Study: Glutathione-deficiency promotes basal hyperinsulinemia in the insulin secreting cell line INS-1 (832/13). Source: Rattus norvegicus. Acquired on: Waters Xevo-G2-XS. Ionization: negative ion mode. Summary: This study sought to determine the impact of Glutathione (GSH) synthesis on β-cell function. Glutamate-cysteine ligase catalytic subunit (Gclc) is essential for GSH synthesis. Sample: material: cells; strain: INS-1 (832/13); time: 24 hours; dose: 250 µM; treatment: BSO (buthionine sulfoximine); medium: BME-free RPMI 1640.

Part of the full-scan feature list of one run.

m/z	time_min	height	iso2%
640.964	7.19	5.8e3	-
210.027	7.19	4.0e4	-
112.050	7.19	1.9e4	-
192.018	7.19	1.3e4	-
271.984	7.19	1.2e4	-
367.971	7.19	1.1e4	-
421.062	7.19	8.7e3	-
699.354	7.19	6.9e3	-
840.092	7.19	5.2e3	-
273.073	7.20	1.1e4	-
293.087	7.20	5.5e3	-
291.255	7.21	8.3e3	-
220.879	7.21	7.0e3	-
347.033	7.21	5.0e4	5
540.051	7.21	2.8e4	-
307.150	7.21	1.2e4	-
338.916	7.21	5.5e3	-
445.050	7.22	1.9e4	-
298.069	7.22	1.1e4	-
430.020	7.22	6.0e3	-
188.055	7.23	3.8e4	-
264.107	7.23	1.5e4	-
170.044	7.23	1.1e4	-
410.026	7.23	5.6e3	-
296.870	7.23	3.3e4	-
433.132	7.23	1.9e4	-
335.156	7.24	4.7e4	-
215.114	7.24	1.9e4	-
621.083	7.24	6.0e3	-
225.006	7.24	5.6e3	-
317.056	7.24	3.0e4	6
282.027	7.24	1.1e4	-
380.016	7.24	5.6e3	-
541.041	7.25	9.0e3	-
420.197	7.25	1.5e4	5
365.120	7.25	1.5e4	-
565.287	7.26	2.5e4	-
403.198	7.26	1.8e4	-
384.983	7.26	9.0e3	-
248.970	7.26	7.7e3	-
587.027	7.26	6.0e3	-
565.482	7.26	5.3e3	-
268.903	7.26	5.2e4	-
325.033	7.27	1.9e4	8
1194.590	7.29	3.9e4	-
796.055	7.29	1.1e4	-
219.976	7.29	1.1e4	-
548.112	7.29	5.2e3	19
237.987	7.30	2.3e4	-
514.036	7.30	9.2e3	-
259.970	7.30	9.2e3	-
151.983	7.30	7.5e3	-
1159.073	7.30	7.1e3	-
217.988	7.30	6.9e3	-
357.078	7.30	5.2e3	-
291.392	7.30	1.8e4	-
219.979	7.30	1.3e4	-
285.071	7.30	1.1e4	-
281.027	7.30	8.7e3	-
239.017	7.30	6.4e3	-
480.013	7.30	6.1e3	-
482.015	7.30	6.1e3	-
375.010	7.30	5.8e3	-
276.018	7.30	5.4e3	-
329.028	7.31	2.0e4	6
247.093	7.31	1.2e4	-
136.963	7.31	1.0e4	-
427.146	7.31	7.4e3	-
389.050	7.31	3.1e4	8
778.152	7.32	1.1e4	-
457.157	7.32	7.2e3	-
388.570	7.33	8.0e3	-
274.058	7.33	7.2e3	-
959.466	7.33	6.0e3	-
619.068	7.33	1.1e4	-
422.141	7.33	8.6e3	-
453.076	7.33	8.1e3	-
381.114	7.34	2.2e4	-
453.072	7.34	7.5e3	-
363.104	7.34	5.5e3	-
333.094	7.34	3.9e4	-
315.083	7.34	2.1e4	-
449.070	7.34	5.9e3	-
463.167	7.35	7.1e3	-
328.079	7.35	5.6e3	-
346.090	7.35	1.4e4	5
241.013	7.36	1.6e4	-
254.911	7.36	2.9e4	-
325.183	7.36	2.8e4	6
314.880	7.36	1.7e4	-
311.168	7.36	1.2e4	-
374.846	7.36	1.0e4	-
339.198	7.36	5.9e3	-
387.045	7.37	2.7e4	-
289.068	7.37	2.4e4	-
388.058	7.37	8.3e3	-
502.098	7.37	6.4e3	-
435.051	7.37	5.3e3	-
271.057	7.37	5.6e4	-
234.914	7.37	2.1e4	-
